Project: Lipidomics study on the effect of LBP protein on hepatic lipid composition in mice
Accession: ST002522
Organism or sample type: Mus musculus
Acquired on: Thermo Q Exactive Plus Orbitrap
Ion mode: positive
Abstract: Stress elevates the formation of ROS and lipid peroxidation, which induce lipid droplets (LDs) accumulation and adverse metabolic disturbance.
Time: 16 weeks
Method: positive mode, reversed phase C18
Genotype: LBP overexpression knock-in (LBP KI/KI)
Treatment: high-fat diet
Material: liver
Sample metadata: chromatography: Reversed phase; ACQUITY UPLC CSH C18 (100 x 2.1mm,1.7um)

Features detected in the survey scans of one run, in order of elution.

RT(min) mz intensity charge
1.66 603.392 9.6e4 -
1.66 272.296 9.5e4 -
1.66 398.328 8.1e4 -
1.66 295.265 7.9e4 -
1.66 427.078 7.3e4 -
1.66 246.182 7.2e4 -
1.66 323.187 6.9e4 -
1.66 342.064 6.9e4 -
1.66 392.290 6.1e4 -
1.66 294.216 6.1e4 -
1.66 236.169 6.0e4 -
1.69 516.309 9.8e5 1
1.69 316.322 8.5e5 1
1.69 448.344 3.9e5 1
1.69 555.295 3.7e5 1
1.69 540.252 3.5e5 1
1.69 452.279 3.3e5 1
1.69 573.306 2.9e5 1
1.69 1085.659 2.7e5 1
1.69 626.286 1.7e5 1
1.69 428.339 1.1e5 -
1.69 271.155 1.0e5 -
1.69 272.151 9.1e4 -
1.69 579.391 8.1e4 -
1.69 491.382 7.7e4 -
1.69 570.460 7.4e4 -
1.69 307.228 7.3e4 -
1.69 246.244 6.7e4 -
1.69 201.113 6.7e4 -
1.69 385.339 6.6e4 -
1.69 441.190 6.3e4 -
1.69 348.203 6.0e4 -
1.71 524.277 9.0e5 1
1.71 546.259 3.4e5 -
1.71 604.296 2.7e5 1
1.71 610.312 2.6e5 -
1.71 562.233 1.4e5 -
1.71 595.289 1.2e5 -
1.71 1061.659 1.1e5 -
1.71 279.648 1.1e5 -
1.71 608.231 1.0e5 -
1.71 442.355 1.0e5 -
1.71 301.548 9.8e4 -
1.71 213.150 8.4e4 -
1.71 310.211 7.2e4 -
1.71 672.283 6.6e4 -
1.71 433.095 6.4e4 -
1.73 424.344 2.1e5 -
1.73 308.092 2.0e5 -
1.73 530.290 1.6e5 -
1.73 215.129 1.4e5 -
1.73 214.181 7.4e4 -
1.73 330.302 7.2e4 -
1.73 354.934 6.8e4 -
1.73 384.312 6.3e4 -
1.73 505.395 6.1e4 -
1.73 230.140 6.1e4 -
1.75 339.291 4.8e5 1
1.75 263.238 3.1e5 1
1.75 571.362 1.9e5 -
1.75 214.145 7.4e4 -
1.75 385.380 6.2e4 -
1.75 874.739 6.2e4 -
1.75 249.150 6.0e4 -
1.75 251.129 6.0e4 -
1.77 478.295 1.3e6 1
1.77 298.275 9.8e5 1
1.77 343.333 5.6e5 1
1.77 581.312 1.5e5 -
1.77 608.316 1.3e5 -
1.77 245.228 9.9e4 -
1.77 370.333 7.0e4 -
1.80 584.315 1.3e6 1
1.80 280.265 1.0e6 1
1.80 336.231 9.5e5 1
1.80 320.257 8.8e5 1
1.80 482.327 4.0e5 1
1.80 485.290 2.1e5 1
1.80 500.277 2.0e5 1
1.80 511.306 1.8e5 1
1.80 599.322 1.7e5 1
1.80 467.279 1.4e5 -
1.80 342.312 1.4e5 -
1.80 498.286 1.2e5 -
1.80 339.302 1.1e5 -
1.80 507.272 8.6e4 -
1.80 522.259 7.8e4 -
1.80 324.291 7.1e4 -
1.80 678.300 7.0e4 -
1.80 253.012 6.9e4 -
1.80 300.218 6.2e4 -
1.82 570.359 5.1e5 -
1.82 636.329 8.2e4 -
1.82 330.074 6.5e4 -
1.89 300.291 3.4e5 1
1.91 282.280 5.0e5 1
1.91 504.311 2.6e5 1
1.91 508.343 2.4e5 1
1.91 318.317 8.1e4 -
1.93 374.364 1.8e5 -
1.93 528.311 1.5e5 -
1.96 260.239 1.8e5 -
1.96 304.897 1.0e5 -
1.96 332.949 1.0e5 -
1.96 226.953 6.5e4 -
1.98 330.338 4.2e5 -
1.98 368.221 1.9e5 1
1.98 352.248 1.2e5 -
1.98 296.972 7.0e4 -
2.02 375.323 2.5e5 1
2.02 400.344 2.3e5 1
2.02 596.359 1.1e5 -
2.05 595.259 3.3e5 -
2.05 596.267 3.0e5 -
2.05 616.293 2.7e5 -
2.05 610.375 2.4e5 -
2.05 572.374 2.4e5 -
2.05 663.247 2.1e5 -
2.05 576.283 2.1e5 -
2.05 775.429 1.9e5 -
2.05 609.312 1.8e5 -
2.05 583.303 1.5e5 -
2.05 659.253 1.5e5 -
2.05 302.306 1.4e5 -
2.05 356.290 1.1e5 -
2.05 253.181 9.6e4 -
2.05 297.171 8.6e4 -
2.05 877.809 7.3e4 -
2.07 1029.633 5.9e5 1
2.07 555.391 5.3e5 1
2.07 496.546 3.7e5 -
2.07 716.271 3.0e5 1
2.07 301.544 2.7e5 -
2.07 1081.647 2.4e5 -
2.07 599.442 2.2e5 -
2.07 762.984 2.0e5 -
2.07 852.805 1.7e5 -
2.07 512.418 1.5e5 -
2.07 526.434 1.5e5 -
2.07 554.396 1.4e5 -
2.07 274.166 1.3e5 -
2.07 271.192 1.3e5 -
2.07 556.445 1.2e5 -
2.07 660.255 1.2e5 -
2.07 312.226 9.2e4 -
2.09 586.312 1.6e6 1
2.09 991.677 1.4e6 1
2.09 580.295 1.4e6 1
2.09 515.316 9.0e5 2
2.09 580.363 4.6e5 1
2.09 648.283 3.6e5 1
2.09 765.991 3.5e5 2
2.09 654.300 2.3e5 -
2.09 538.310 2.0e5 -
2.09 618.251 1.6e5 -
2.09 564.317 1.5e5 -
2.09 540.307 1.5e5 -
2.09 267.160 1.5e5 -
2.09 468.392 1.3e5 -
2.09 860.442 1.3e5 -
2.09 530.326 1.3e5 -
2.09 261.222 1.2e5 -
2.09 523.302 1.2e5 -
2.09 263.202 1.2e5 -
2.09 632.258 1.2e5 -
2.09 532.423 1.1e5 -
2.09 727.241 1.1e5 -
2.09 252.205 1.1e5 -
2.09 546.439 1.0e5 -
2.09 211.097 1.0e5 -
2.09 225.150 9.8e4 -
2.09 476.361 9.1e4 -
2.09 323.223 8.6e4 -
2.11 602.282 3.7e5 -
2.11 526.307 2.6e5 2
2.11 1017.692 2.6e5 -
2.11 496.409 2.1e5 -
2.11 496.131 1.9e5 -
2.11 638.275 1.8e5 -
2.11 265.181 1.5e5 -
2.11 778.999 1.4e5 -
2.11 598.268 1.3e5 -
2.11 202.108 1.1e5 -
2.14 1039.675 1.0e6 1
2.14 594.380 5.4e5 1
2.14 426.360 3.7e5 1
2.14 478.330 3.6e5 -
2.14 356.354 2.7e5 -
2.14 949.630 2.5e5 -
2.14 496.422 2.4e5 -
2.14 612.328 2.2e5 -
2.14 971.611 1.9e5 -
2.14 620.395 1.8e5 -
2.14 213.113 1.7e5 -
2.14 341.234 1.4e5 -
2.14 1055.649 1.4e5 -
2.14 344.281 1.3e5 -
2.14 993.596 1.2e5 -
2.14 355.250 1.0e5 -
2.14 687.206 1.0e5 -
